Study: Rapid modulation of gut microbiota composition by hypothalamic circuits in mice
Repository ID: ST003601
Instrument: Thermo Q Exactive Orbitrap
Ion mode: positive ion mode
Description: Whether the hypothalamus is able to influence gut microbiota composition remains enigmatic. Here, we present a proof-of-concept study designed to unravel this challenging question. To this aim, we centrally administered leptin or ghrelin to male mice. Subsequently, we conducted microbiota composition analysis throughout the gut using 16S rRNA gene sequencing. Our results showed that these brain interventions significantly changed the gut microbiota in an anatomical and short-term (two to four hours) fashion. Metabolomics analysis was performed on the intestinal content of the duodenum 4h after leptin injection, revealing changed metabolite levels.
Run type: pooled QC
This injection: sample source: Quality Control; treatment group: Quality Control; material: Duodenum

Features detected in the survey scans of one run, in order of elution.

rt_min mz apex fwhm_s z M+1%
5.14 110.0348 1.4e5 13 - -
5.14 236.1642 1.2e5 13 - -
5.14 205.0970 7.5e4 20 - -
5.14 541.1956 7.1e4 17 - -
5.14 144.1383 5.1e4 27 - -
5.14 223.1439 4.8e4 20 - -
5.14 558.2212 4.5e4 20 - -
5.20 342.2634 9.0e5 10 1 23
5.20 685.3580 6.8e5 13 1 36
5.20 414.3212 5.3e5 13 - -
5.20 146.1538 5.2e5 13 - -
5.20 316.2114 3.2e5 13 - -
5.20 180.1381 2.8e5 17 - -
5.20 139.0613 2.6e5 13 - -
5.20 668.3313 2.3e5 17 1 39
5.20 85.0256 2.1e5 16 - -
5.20 190.1072 1.9e5 13 - -
5.20 83.0553 1.4e5 20 - -
5.20 257.1129 1.4e5 17 - -
5.20 154.0246 9.7e4 13 - -
5.20 300.3257 5.4e4 23 - -
5.20 438.3577 3.5e4 20 - -
5.20 222.1486 3.5e4 75 - -
5.20 156.1018 2.9e4 40 - -
5.20 420.3319 2.9e4 33 - -
5.25 286.3100 6.9e5 13 1 16
5.25 85.0275 6.0e5 16 - -
5.25 185.1072 6.0e5 13 - -
5.25 412.3415 5.4e5 13 - -
5.25 67.0418 3.6e5 20 - -
5.25 83.0811 2.3e5 30 - -
5.25 64.0160 2.2e5 59 - -
5.25 60.0810 1.7e5 33 - -
5.25 164.1069 1.2e5 20 - -
5.25 85.0246 1.1e5 17 - -
5.25 412.3056 1.0e5 10 - -
5.25 83.0543 9.1e4 33 - -
5.25 410.3266 8.0e4 13 - -
5.25 408.3101 6.0e4 20 - -
5.25 519.1129 5.3e4 16 - -
5.25 172.1330 3.3e4 39 - -
5.31 410.2893 4.9e5 13 - -
5.31 60.0446 4.0e5 29 - -
5.31 384.3109 3.5e5 13 - -
5.31 420.3098 3.3e5 13 1 33
5.31 277.1542 2.8e5 13 - -
5.31 100.0839 2.2e5 13 - -
5.31 434.2030 1.1e5 23 - -
5.31 96.0573 6.5e4 46 - -
5.31 69.0679 5.0e4 16 - -
5.31 81.0257 4.8e4 46 - -
5.31 128.0818 4.0e4 59 - -
5.31 209.1383 3.7e4 49 - -
5.31 126.1276 3.2e4 56 - -
5.36 151.0613 1.0e6 13 - -
5.36 470.3471 8.2e5 10 1 31
5.36 392.2790 5.5e5 13 1 32
5.36 196.1694 4.2e5 16 - -
5.36 124.1120 2.8e5 16 - -
5.36 201.1133 1.5e5 13 - -
5.36 272.2943 1.0e5 23 - -
5.36 200.1070 8.4e4 16 - -
5.36 284.2945 7.5e4 13 - -
5.36 175.0712 5.8e4 20 - -
5.36 264.1260 4.3e4 23 - -
5.36 165.1021 3.1e4 53 - -
5.36 76.0758 2.8e4 68 - -
5.42 356.2790 7.4e5 16 1 18
5.42 200.1643 7.4e5 16 1 11
5.42 358.2946 6.9e5 16 1 21
5.42 83.0803 2.5e5 13 - -
5.42 156.0588 1.5e5 20 - -
5.42 384.2739 1.4e5 16 - -
5.42 149.1072 7.2e4 26 - -
5.42 128.1433 6.7e4 36 - -
5.42 278.1415 4.7e4 13 - -
5.42 343.1970 4.4e4 13 - -
5.42 380.2788 3.8e4 23 - -
5.42 453.3433 3.0e4 23 - -
5.47 180.1017 9.2e5 13 1 10
5.47 366.2634 4.2e5 13 1 22
5.47 170.1174 3.3e5 40 - -
5.47 444.3316 3.3e5 13 - -
5.47 240.1954 2.5e5 13 - -
5.47 222.1851 8.3e4 13 - -
5.47 163.1228 6.4e4 29 - -
5.47 354.2636 6.3e4 13 - -
5.47 866.6262 5.8e4 23 - -
5.47 358.2698 5.5e4 20 - -
5.47 570.3234 5.2e4 13 - -
5.47 229.1544 4.5e4 16 - -
5.47 125.1073 4.4e4 36 - -
5.47 345.1300 4.3e4 13 - -
5.52 442.3155 2.1e5 16 - -
5.52 159.1239 1.2e5 23 - -
5.52 430.3157 9.3e4 13 - -
5.52 663.3336 8.4e4 69 1 57
5.52 328.2476 8.1e4 26 - -
5.52 235.1437 6.9e4 10 - -
5.52 299.2323 6.4e4 26 - -
5.52 470.2598 4.6e4 19 - -
5.52 210.1488 3.2e4 56 - -
5.52 216.1956 2.8e4 16 - -
5.58 245.1855 5.8e5 13 1 13
5.58 162.1024 4.5e5 16 - -
5.58 72.0808 3.1e5 26 1 6
5.58 154.1225 2.2e5 13 - -
5.58 114.0913 2.1e5 95 1 9
5.58 382.2580 2.1e5 16 1 24
5.58 438.3205 1.9e5 26 1 31
5.58 204.1130 1.6e5 16 - -
5.58 149.0459 1.5e5 52 - -
5.58 137.1072 8.2e4 33 - -
5.58 534.3459 7.9e4 19 - -
5.58 92.0020 6.2e4 13 - -
5.58 188.1279 3.7e4 19 - -
5.58 482.2720 3.7e4 32 - -
5.58 135.0915 3.2e4 13 - -
5.63 87.0439 2.1e5 13 - -
5.63 151.0943 2.1e5 10 - -
5.63 147.1146 1.6e5 10 - -
5.63 330.2633 9.0e4 19 - -
5.63 518.2936 8.5e4 46 1 33
5.63 472.2763 7.2e4 19 - -
5.63 333.1220 4.8e4 13 - -
5.69 84.0807 1.3e6 79 - -
5.69 498.3240 6.2e5 16 1 28
5.69 414.2842 1.8e5 19 1 27
5.69 340.2475 1.1e5 23 1 15
5.69 416.3002 1.1e5 16 - -
5.69 139.1116 9.0e4 13 - -
5.69 158.1175 7.0e4 13 - -
5.69 196.1331 6.7e4 13 - -
5.69 106.0524 5.9e4 16 - -
5.69 152.0705 4.4e4 69 - -
5.69 123.0915 3.8e4 26 - -
5.69 219.0973 3.4e4 13 - -
5.69 187.1076 3.0e4 59 - -
5.74 536.3243 2.6e5 39 1 20
5.74 533.3670 2.0e5 32 1 32
5.74 357.2126 1.0e5 32 - -
5.74 277.1578 9.0e4 10 - -
5.74 842.6254 8.6e4 16 1 56
5.74 271.0921 7.3e4 13 - -
5.74 126.0208 3.9e4 32 - -
5.74 436.3053 3.7e4 23 - -
5.74 134.0963 3.5e4 16 - -
5.74 550.3502 3.4e4 23 - -
5.74 83.0451 3.3e4 23 - -
5.79 480.2770 1.1e6 39 1 31
5.79 498.2878 8.1e5 36 1 32
5.79 316.2476 7.1e5 26 1 18
5.79 60.0446 4.8e5 16 - -
5.79 492.1857 2.3e5 13 - -
5.79 190.0496 1.9e5 16 - -
5.79 410.1042 1.8e5 13 - -
5.79 228.1591 9.2e4 16 - -
5.79 133.3295 8.5e4 36 - -
5.79 279.1699 6.9e4 10 - -
5.79 95.0572 4.9e4 36 - -
5.79 463.2689 4.6e4 32 - -
5.79 489.2127 3.9e4 13 - -
5.79 181.1333 3.1e4 79 - -
5.79 133.5803 2.8e4 23 - -
5.85 114.1276 3.6e5 13 - -
5.85 174.1487 3.3e5 16 - -
5.85 190.0973 3.3e5 13 - -
5.85 593.3327 2.1e5 13 - -
5.85 83.0388 1.1e5 23 - -
5.85 119.1381 8.6e4 10 - -
5.85 206.1173 4.1e4 20 - -
5.90 519.3100 3.2e5 10 - -
5.90 264.1590 2.4e5 16 - -
5.90 83.0812 2.0e5 19 - -
5.90 114.1106 1.9e5 13 - -
5.90 96.0573 5.6e4 45 - -
5.90 771.3780 4.9e4 16 - -
5.90 344.2537 4.3e4 33 - -
5.90 523.3373 3.8e4 13 - -
5.90 550.3387 3.2e4 13 - -
5.90 251.0692 2.8e4 13 - -
5.96 88.1112 6.7e5 13 - -
5.96 496.2718 6.0e5 13 1 31
5.96 548.3356 5.7e5 13 - -
5.96 116.1069 5.6e5 20 - -
5.96 128.1063 1.1e5 16 - -
5.96 132.8256 1.0e5 13 - -
5.96 231.1700 1.0e5 16 - -
5.96 661.3185 5.8e4 23 - -
6.01 412.3054 1.5e5 29 1 25
6.06 529.2938 7.9e5 13 1 30
6.06 408.3102 2.5e5 13 - -
6.06 654.3812 2.4e5 16 1 34
6.06 124.0869 2.3e5 16 - -
6.06 206.0479 1.9e5 32 - -
6.06 512.2664 1.1e5 13 - -
6.06 106.0524 8.2e4 20 - -
6.06 151.0964 5.1e4 33 - -
6.06 95.0635 4.9e4 33 - -
6.06 182.0810 3.8e4 26 - -
6.06 97.0634 3.3e4 138 - -
6.06 302.3049 2.9e4 16 - -
6.12 151.0613 1.1e6 52 - -
6.12 132.1018 1.0e6 43 - -
6.12 314.2320 7.4e5 20 1 18
6.12 60.0446 6.1e5 26 - -
6.12 79.0291 4.8e5 92 1 6
6.12 71.0856 4.3e5 13 - -
6.12 67.0418 3.4e5 68 - -
6.12 182.9850 3.3e5 20 - -
6.12 88.1146 3.2e5 16 - -
6.12 72.0808 3.0e5 26 - -
6.12 88.0758 2.5e5 16 - -
6.12 391.1969 2.4e5 10 - -
6.12 88.1340 2.3e5 20 - -
6.12 555.3133 1.5e5 13 - -
6.12 742.5370 1.4e5 16 - -
6.12 88.0896 1.4e5 13 - -
6.12 373.2076 1.3e5 10 - -
6.12 112.1120 1.2e5 13 - -
6.12 329.1812 1.1e5 16 - -
6.12 547.3040 1.1e5 13 - -
6.12 141.1134 1.1e5 16 - -
6.12 718.5361 9.1e4 20 1 47
6.12 690.5063 8.2e4 20 - -
6.12 300.2163 7.9e4 20 - -
6.12 130.0610 7.2e4 13 - -
6.12 322.1755 7.1e4 13 - -
6.12 444.3682 6.5e4 23 - -
6.12 758.5674 6.4e4 33 1 59
6.12 316.2227 6.3e4 16 - -
6.12 194.1176 6.2e4 16 - -
6.12 123.0853 5.8e4 16 - -
6.12 663.3337 5.7e4 13 1 56
6.12 110.0600 4.8e4 16 - -
6.12 484.2757 4.7e4 20 - -
6.12 184.9854 4.5e4 23 - -
6.12 168.1230 4.5e4 20 - -
6.12 517.3299 4.1e4 23 - -
6.12 110.5217 4.0e4 69 - -
6.12 145.1083 4.0e4 39 - -
6.12 306.2787 3.8e4 43 - -
6.12 521.5118 3.8e4 56 - -
6.12 227.1388 3.7e4 26 - -
6.12 82.0652 3.5e4 26 - -
6.12 69.0448 3.3e4 23 - -
6.12 144.1745 3.2e4 16 - -
6.12 224.0115 3.1e4 59 - -
6.12 377.3238 3.0e4 49 - -
6.12 226.1183 2.7e4 53 - -
6.17 130.1590 1.4e6 26 - -
6.17 386.2895 1.2e6 16 1 24
6.17 146.9802 1.2e6 33 - -
6.17 233.1281 3.0e5 16 - -
6.17 458.3475 3.0e5 10 1 31
6.17 83.0806 2.9e5 20 - -
6.17 410.2896 2.7e5 16 1 26
6.17 302.2321 2.5e5 13 - -
6.17 450.2845 2.0e5 13 1 36
6.17 312.2165 1.9e5 16 - -
6.17 145.1334 1.7e5 20 - -
6.17 440.3367 1.6e5 20 1 21
6.17 343.1971 1.5e5 13 - -
6.17 205.0818 1.4e5 13 - -
6.17 654.3456 1.3e5 13 - -
6.17 191.1211 1.3e5 13 - -
6.17 550.3515 1.2e5 10 - -
6.17 388.2689 1.1e5 10 - -
6.17 370.2582 8.9e4 16 - -
6.17 144.1019 6.6e4 16 - -
6.17 647.3357 6.0e4 13 - -
6.17 414.3207 5.8e4 16 - -
6.17 81.0477 5.6e4 29 - -
6.17 239.1486 4.3e4 13 - -
6.17 538.2797 4.2e4 43 - -
6.17 520.3318 4.0e4 33 - -
6.17 136.1120 3.5e4 33 - -
6.17 544.3112 3.2e4 13 - -
6.17 414.2344 3.2e4 26 - -
6.17 318.2997 3.0e4 39 - -
6.17 203.1389 2.9e4 36 - -
6.23 328.3205 9.5e5 20 1 24
6.23 384.2739 8.6e5 16 1 25
6.23 158.1539 7.5e5 16 1 12
6.23 142.1225 2.7e5 10 - -
6.23 824.5797 2.1e5 13 1 57
6.23 574.3135 1.1e5 13 - -
6.23 298.2009 9.1e4 13 - -
6.23 398.2897 8.0e4 26 - -
6.23 310.3101 6.3e4 16 - -
6.23 81.0647 3.9e4 33 - -
6.28 761.3025 2.0e5 13 1 52
6.28 250.1434 1.6e5 13 - -
6.28 382.2582 7.2e4 16 - -
6.28 383.2286 4.0e4 13 - -
6.28 186.1852 3.6e4 13 - -
6.34 142.1226 6.4e5 13 1 7
6.34 286.2009 3.3e5 13 - -
6.34 476.3005 1.7e5 13 - -
6.34 248.1312 1.1e5 13 - -
6.34 246.1082 8.7e4 13 - -
6.34 188.1281 7.0e4 20 - -
6.34 796.5474 6.3e4 20 - -
6.34 125.1073 4.8e4 26 - -
6.39 102.0913 1.3e6 78 - -
6.39 358.2582 9.0e5 10 - -
6.39 166.0722 7.9e5 13 - -
6.39 274.2008 7.8e5 13 - -
6.39 454.3160 6.8e5 10 1 25
6.39 282.2786 6.8e5 13 - -
6.39 230.1748 6.8e5 13 - -
6.39 200.1643 3.7e5 26 1 14
6.39 83.0393 2.5e5 17 - -
6.39 363.1327 2.5e5 10 - -
6.39 180.1017 1.6e5 17 - -
6.39 216.1018 1.5e5 13 - -
6.39 350.2066 1.4e5 13 - -
6.39 172.1331 1.4e5 23 - -
6.39 213.1232 1.2e5 20 - -
6.39 696.4148 1.1e5 13 - -
6.39 356.2429 1.1e5 20 - -
6.39 217.1334 8.8e4 13 - -
6.39 83.0524 8.1e4 43 - -
6.39 61.0286 6.2e4 46 - -
6.39 374.2075 5.5e4 23 - -
6.39 786.5984 4.1e4 33 - -
6.39 277.1544 3.3e4 17 - -
6.39 181.0718 2.8e4 49 - -
6.45 428.3003 1.0e6 10 - -
6.45 402.2845 5.8e5 10 - -
6.45 298.2736 4.5e5 17 - -
6.45 218.1133 3.6e5 13 - -
6.45 774.5419 3.3e5 13 1 55
6.45 398.2897 2.4e5 10 1 26
6.45 263.1422 2.1e5 20 - -
6.45 800.5791 2.0e5 10 1 48
6.45 184.0637 1.6e5 17 - -
6.45 804.5893 1.4e5 13 - -
6.45 201.0868 1.3e5 13 - -
6.45 330.2380 1.1e5 13 - -
6.45 142.0863 9.1e4 17 - -
6.45 412.2688 8.1e4 17 - -
6.45 471.3538 7.2e4 13 - -
6.45 280.2630 5.0e4 17 - -
6.50 224.0949 4.8e5 13 1 15
6.50 286.2736 3.9e5 10 - -
6.50 780.5886 3.5e5 17 1 40
6.50 144.1382 1.6e5 23 - -
6.50 106.0524 6.5e4 59 - -
6.50 808.6168 2.8e4 20 - -
6.56 790.5371 5.7e5 13 1 45
6.56 164.0738 4.0e5 13 - -
6.56 400.2687 2.3e5 17 - -
6.56 83.0410 2.2e5 23 - -
6.56 359.1920 1.5e5 13 - -
6.56 788.5210 1.1e5 17 - -
6.56 470.3839 1.1e5 13 - -
6.56 806.6035 8.5e4 17 - -
6.56 109.0223 3.1e4 63 - -
6.61 302.3049 4.2e5 20 - -
6.61 316.2115 1.5e5 13 - -
6.61 782.5669 1.5e5 13 - -
6.61 468.3684 9.9e4 13 - -
6.61 876.5580 6.3e4 13 - -
6.61 216.1592 4.9e4 20 - -
6.61 438.3208 4.9e4 13 - -
6.61 275.1750 4.5e4 13 - -
6.67 105.0698 8.0e5 13 - -
6.67 217.1545 5.9e5 17 1 10
6.67 754.5706 4.4e5 17 1 45
6.67 442.3524 3.3e5 13 - -
6.67 146.0963 2.9e5 13 - -
6.67 728.5578 2.7e5 13 1 45
6.67 782.6029 1.9e5 17 1 45
6.67 300.1991 1.8e5 20 - -
6.67 796.5836 1.7e5 17 1 38
6.67 754.5361 1.4e5 10 - -
6.67 166.0723 7.0e4 13 - -
6.67 83.0443 4.7e4 50 - -
6.73 358.2694 1.2e6 13 - -
6.73 60.0446 9.8e5 36 - -
6.73 440.3366 4.4e5 13 1 25
6.73 83.0400 4.3e5 27 - -
6.73 700.5267 4.2e5 13 - -
6.73 101.0709 1.7e5 122 - -
6.73 738.5055 1.3e5 13 - -
6.73 83.0541 1.3e5 39 - -
6.73 103.0946 9.4e4 125 - -
6.73 702.5401 8.0e4 17 - -
6.73 258.1697 4.7e4 17 - -
6.73 153.0407 2.8e4 20 - -
6.78 84.0576 1.1e6 20 - -
6.78 100.0758 1.1e6 33 - -
6.78 444.3683 2.8e5 17 - -
6.78 730.5364 2.7e5 10 - -
6.78 92.0020 1.5e5 23 - -
6.78 201.1233 4.1e4 20 - -
6.78 83.0328 3.1e4 27 - -
6.84 416.3366 4.8e5 10 - -
6.84 83.0703 6.7e4 20 - -
